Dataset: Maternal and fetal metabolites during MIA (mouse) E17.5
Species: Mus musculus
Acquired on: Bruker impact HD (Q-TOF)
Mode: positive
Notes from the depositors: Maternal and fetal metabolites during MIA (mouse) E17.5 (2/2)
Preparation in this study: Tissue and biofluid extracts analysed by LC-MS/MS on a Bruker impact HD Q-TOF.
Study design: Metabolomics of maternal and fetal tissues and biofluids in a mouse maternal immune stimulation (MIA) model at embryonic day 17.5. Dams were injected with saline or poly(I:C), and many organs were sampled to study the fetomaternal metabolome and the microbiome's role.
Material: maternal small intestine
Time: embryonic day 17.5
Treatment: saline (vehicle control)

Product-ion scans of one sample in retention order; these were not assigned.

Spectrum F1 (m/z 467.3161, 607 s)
341.3070 100
183.0421 96
342.3128 26
449.3022 22
127.0157 17
155.0069 16
201.0539 15
329.1239 8
450.3106 8
185.0439 8
190.8881 7
465.2714 7
117.0902 7
135.1158 7
262.9527 7
267.2645 7
388.9104 7
97.0993 6
272.9090 6
285.2718 6
384.1390 6
179.1786 6
203.0229 6
268.9163 6
343.2964 6
458.9332 6
243.1736 5
342.2808 5

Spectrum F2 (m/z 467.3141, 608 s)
183.0421 100
341.3076 96
449.3048 23
201.0519 21
127.0140 16
155.0078 16
449.2457 13
342.3054 13
81.0688 10
450.3092 10
386.8214 9
351.2041 8
341.2426 8
343.2381 8
317.1988 7
451.3009 7
98.9856 7
123.1123 7
305.1704 7
448.6993 7
262.1300 7
341.3870 7
465.2442 7
228.8527 7
465.1786 7
267.2737 6
431.7441 6
95.0857 6

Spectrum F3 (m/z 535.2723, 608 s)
535.2708 100
371.1006 19
447.2175 12
507.2801 12
225.0464 11
356.2735 10
532.2899 9
487.7715 7
254.9766 7
435.2167 7
283.0311 7
356.3012 7
508.4898 7
504.2982 6
194.0175 6
380.3506 6
392.8319 6
508.2366 6
263.1293 6
300.7329 6
305.2316 6
417.3712 6
289.9704 6
394.1721 6
419.2312 5
509.2988 5
230.8578 5
268.9362 5

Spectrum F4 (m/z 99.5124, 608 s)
97.0100 100
96.0084 19
98.0073 11
88.0063 8
89.0014 7
74.9342 7

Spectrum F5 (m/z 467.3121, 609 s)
341.3051 100
183.0433 36
449.2994 31
342.3083 30
155.0097 16
201.0534 14
127.0169 11
371.2293 10
450.3004 9
274.2127 6
267.1019 6
372.3076 5
444.8074 5
465.2314 5
192.0799 5
135.1203 5
318.2978 5
102.0934 4
464.3241 4
172.9540 4
311.2985 4
389.2334 4
140.0658 4
159.9134 4
267.2987 4
81.0700 4
184.0725 4
206.9374 4

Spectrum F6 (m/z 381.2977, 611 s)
381.2986 100
357.1934 28
339.1834 17
359.1938 10
189.0052 9
379.2879 5
203.0238 5
358.1999 5
341.1768 4
338.3425 4
157.0151 4
185.0116 3
337.1685 3
174.9917 3
176.9871 2
131.0001 2
205.0221 2
181.0546 2
239.0604 2
167.0375 2
342.1861 2
360.1818 2
146.9973 2
171.9984 2
195.0633 2
213.0417 2
241.0731 2
175.9940 1

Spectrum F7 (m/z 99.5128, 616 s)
88.0021 100
97.0103 52
93.9434 30

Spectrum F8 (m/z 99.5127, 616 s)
97.0114 100
97.0270 44
88.0023 44
86.8910 34
98.0072 32
96.0093 25
87.0046 16
89.9516 14
95.9427 14
92.9507 13

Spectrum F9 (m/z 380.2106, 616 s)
357.1922 100
339.1848 52
189.0087 31
358.1980 27
185.0141 25
337.1711 24
359.1915 21
203.0221 20
190.9993 19
195.0680 17
341.1723 17
355.2014 17
199.0249 16
188.9862 16
174.9880 13
167.0266 11
339.2231 11
186.9825 10
153.0185 10
167.0046 10
173.0228 10
297.1374 9
170.9914 8
172.9892 8
143.0034 8
164.9944 8
359.1407 8
363.3020 8

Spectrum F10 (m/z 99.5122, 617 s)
97.0098 100
88.0040 50
88.0272 27
74.9349 12
89.9086 11

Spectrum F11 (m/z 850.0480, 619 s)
807.9975 100
850.0378 49
808.9934 17
563.9630 12
675.9853 9
489.3229 7
411.9527 6
319.9376 6
810.0028 6
807.9199 6
490.3178 5
245.9397 5
431.9120 4
496.3079 4
211.0338 4
384.2255 4
304.9302 4
806.9036 4
195.0088 4
655.9771 4
741.5335 4
328.9658 4
607.9643 4
808.8687 4
256.0829 3
395.2322 3
776.5242 3
808.2357 3

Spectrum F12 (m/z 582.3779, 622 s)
397.3702 100
582.3721 57
184.0751 49
580.4384 45
398.3740 35
88.0412 23
477.3358 20
565.3695 16
564.3743 16
410.3635 15
173.0240 14
106.0473 11
104.1052 10
155.0141 10
562.4115 8
478.3340 7
442.2669 7
186.0253 6
85.1020 6
388.2051 6
174.0168 6
328.2484 6
123.1131 6
341.3352 6
296.8956 5
533.8593 5
566.3682 5
562.1898 5

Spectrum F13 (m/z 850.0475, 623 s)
807.9993 100
850.0441 28
808.9968 15
675.9853 9
655.9610 5
808.9479 5
846.5613 4
359.9533 3
184.0722 3
695.9897 3
809.9955 3
431.9529 3
675.6628 3
807.6790 3
807.8518 3
567.5494 3
697.0363 3
279.0087 3
320.9042 3
483.6674 3
205.9610 3
248.9155 3
254.1893 3
275.2353 3
489.9650 3
809.1718 3
247.9330 2
453.9495 2

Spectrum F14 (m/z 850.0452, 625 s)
808.0005 100
850.0401 37
809.0128 23
675.9803 19
543.9642 10
709.5901 6
805.5236 5
175.9883 5
184.0738 5
786.5735 4
812.5302 4
676.9846 4
472.9602 4
785.0279 4
433.2818 4
258.9825 3
411.9384 3
359.9030 3
305.9870 3
175.0010 3
409.9814 3
846.3710 3
282.2838 3
461.9522 3
673.3510 3
808.2093 3
165.9429 3
330.2914 3

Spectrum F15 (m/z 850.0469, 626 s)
807.9983 100
850.0478 43
808.9980 21
675.9751 18
810.0015 7
563.9633 7
543.9599 7
319.9288 6
245.9378 5
637.5636 5
808.9487 4
806.3510 4
655.9705 4
204.0891 4
254.9086 4
389.9383 4
219.9834 4
419.1466 4
527.1138 4
531.6462 4
812.4181 3
337.9394 3
506.1123 3
626.9692 3
764.9565 3
807.5635 3
140.9604 3
264.2661 3

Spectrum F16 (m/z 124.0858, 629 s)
124.0868 100
115.9557 8

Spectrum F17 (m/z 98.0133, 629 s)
98.0120 100
88.0076 64

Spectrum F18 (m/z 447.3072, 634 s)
447.3046 100
445.2411 13
399.2355 7
133.0708 7
444.7967 7
445.2986 7
340.8201 6
416.7280 6
131.0862 6
151.1136 6
175.0728 5
445.4523 5
215.0396 5
145.1044 5
405.6838 5
178.9804 5
225.1185 5
337.2171 4
379.7998 4
174.9910 4
140.0454 4
389.8312 4
281.1707 4
327.1864 4
445.7248 4
138.1338 3
423.6880 3
227.9786 2

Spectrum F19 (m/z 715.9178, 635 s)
204.0865 100
264.2671 68
186.0736 38
520.5130 25
144.0652 22
521.5140 22
126.0534 15
407.1658 14
265.2704 13
138.0542 12
187.0793 9
168.0694 8
282.2805 7
503.5011 6
366.1403 5
84.0431 5
639.2442 5
284.2668 5
127.0599 4
712.2318 4
712.4512 4
533.2977 4
124.0382 4
396.2451 4
108.0420 4
148.0416 4
145.0660 4
205.0789 4

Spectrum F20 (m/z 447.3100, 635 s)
447.3058 100
254.1252 14
180.9151 14
282.0788 11
117.0929 11
445.2325 10
166.0960 9
184.0795 9
357.0320 9
384.7036 9
327.8063 9
247.0149 8
327.1054 8
422.7094 8
287.1487 8
440.7411 7
232.0916 7
311.1850 7
337.2749 7
368.7272 7
127.1180 6
135.9285 6
401.6846 6
337.2126 6
378.9392 5

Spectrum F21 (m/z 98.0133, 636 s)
88.0024 100
98.0140 69
86.9979 38

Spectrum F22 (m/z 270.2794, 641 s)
270.2820 100
154.0005 13
143.0078 10
251.1297 10
155.9982 7
230.1282 5

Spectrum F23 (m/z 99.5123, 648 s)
97.0087 100
98.0069 29
88.0236 19
78.8747 14
90.9500 13

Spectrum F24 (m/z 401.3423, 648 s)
401.3416 100
399.3314 18
378.9949 15
203.0460 15
299.1551 13
399.2902 13
189.0040 12
353.8290 12
178.9424 12
184.0742 12
133.0976 11
131.0910 10
161.0938 10
365.3197 10
399.2017 10
399.2486 10
137.9694 9
218.1611 9
189.1315 9
245.2291 9
245.9471 9
399.3640 9
151.0437 8
383.3302 8
247.9341 8
135.0005 8
115.9628 7
387.2731 7

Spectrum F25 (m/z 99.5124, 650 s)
88.0035 100
97.0100 82
98.0089 44
86.0190 15

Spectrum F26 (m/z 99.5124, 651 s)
97.0091 100
99.5123 91
98.0104 32
89.5060 12

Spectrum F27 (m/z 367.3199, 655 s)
367.3192 100
365.3049 26
365.0611 21
323.1378 16
239.0740 14
303.9042 14
117.0931 12
125.1001 11
246.8474 10
326.8363 10
295.1381 10
345.2829 10
159.1002 9
156.0363 8
359.2485 8
167.1744 8
298.2691 8
311.1497 8
365.2415 8
306.0554 8
252.8788 7
321.8080 7
121.0646 6
256.9326 6
365.1989 6
258.2217 6
365.7714 5

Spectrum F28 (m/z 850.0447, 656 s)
808.0004 100
850.0482 40
809.0090 15
675.9802 10
299.9070 6
184.0702 5
807.9178 5
543.9575 4
847.5068 4
642.6740 4
248.9146 4
563.9604 3
234.9648 3
808.8856 3
810.0039 3
514.9214 3
640.5538 3
614.2505 3
787.9960 3
232.9218 3
329.2476 3
499.3914 3
682.7630 3
694.0060 3
117.0685 2
127.0356 2
824.7032 2
145.0234 2

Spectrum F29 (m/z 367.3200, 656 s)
367.3188 100
365.3058 18
365.1319 4
359.2542 3
351.1722 2
365.1871 2
151.1027 2
136.0880 2
283.0684 2
364.2319 2
99.1157 2
179.1773 2
331.2688 2
341.2369 2
122.0262 2
221.1544 2
342.2340 2
319.1862 1
164.9947 1
266.1044 1
331.1711 1
344.9315 1
363.0267 1
365.2334 1
293.0261 1
365.0231 1

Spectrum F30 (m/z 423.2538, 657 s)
395.2334 100
397.2277 56
377.2209 49
400.2353 49
382.2273 38
177.0080 35
402.2421 33
158.9962 29
359.2047 27
174.9861 27
421.2340 22
341.2009 20
379.2143 20
189.0035 18
423.2498 18
171.0318 16
181.0531 16
217.0434 15
187.0239 14
195.0272 14
191.0259 14
401.2360 14
191.0024 13
418.2499 13
378.1777 13
173.0070 13
421.3430 12
176.9846 12
